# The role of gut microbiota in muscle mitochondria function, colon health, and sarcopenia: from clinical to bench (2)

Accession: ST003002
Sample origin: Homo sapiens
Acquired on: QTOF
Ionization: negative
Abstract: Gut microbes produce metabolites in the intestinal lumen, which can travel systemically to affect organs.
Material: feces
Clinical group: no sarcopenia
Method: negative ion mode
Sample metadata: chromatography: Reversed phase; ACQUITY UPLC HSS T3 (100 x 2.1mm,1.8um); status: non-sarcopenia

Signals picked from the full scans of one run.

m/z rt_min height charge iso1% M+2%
157.087 5.38 2.9e2 - - -
299.980 5.39 3.7e2 - - -
981.016 5.39 3.1e2 - - -
243.160 5.40 4.1e2 - - -
213.113 5.40 3.5e2 - - -
300.023 5.40 3.1e2 - - -
255.121 5.41 4.2e2 - - -
217.851 5.43 5.7e2 - - -
354.100 5.43 3.3e2 - - -
178.998 5.44 3.6e2 - - -
143.991 5.46 3.5e2 - - -
158.847 5.46 3.4e2 - - -
241.144 5.47 5.0e2 - - -
209.904 5.47 2.7e2 - - -
198.808 5.47 2.5e2 - - -
364.936 5.49 3.1e2 - - -
188.136 5.49 2.6e2 - - -
441.240 5.50 1.0e3 - - -
465.284 5.50 9.3e2 - - -
380.991 5.50 9.1e2 - - -
201.889 5.50 3.4e2 - - -
443.237 5.50 3.4e2 - - -
487.084 5.50 4.1e2 - - -
210.950 5.53 7.3e2 - - -
396.988 5.53 3.2e2 - - -
395.007 5.54 8.9e2 - - -
181.938 5.54 3.4e2 - - -
178.998 5.54 3.1e2 - - -
200.905 5.54 2.6e2 - - -
211.946 5.55 7.4e2 - - -
253.827 5.55 3.3e2 - - -
182.929 5.55 3.1e2 - - -
315.050 5.55 3.1e2 - - -
261.170 5.55 3.0e2 - - -
245.895 5.55 4.7e2 - - -
173.013 5.55 4.0e2 - - -
521.322 5.55 3.4e2 - - -
216.881 5.55 2.8e2 - - -
197.930 5.56 3.7e2 - - -
168.914 5.56 3.1e2 - - -
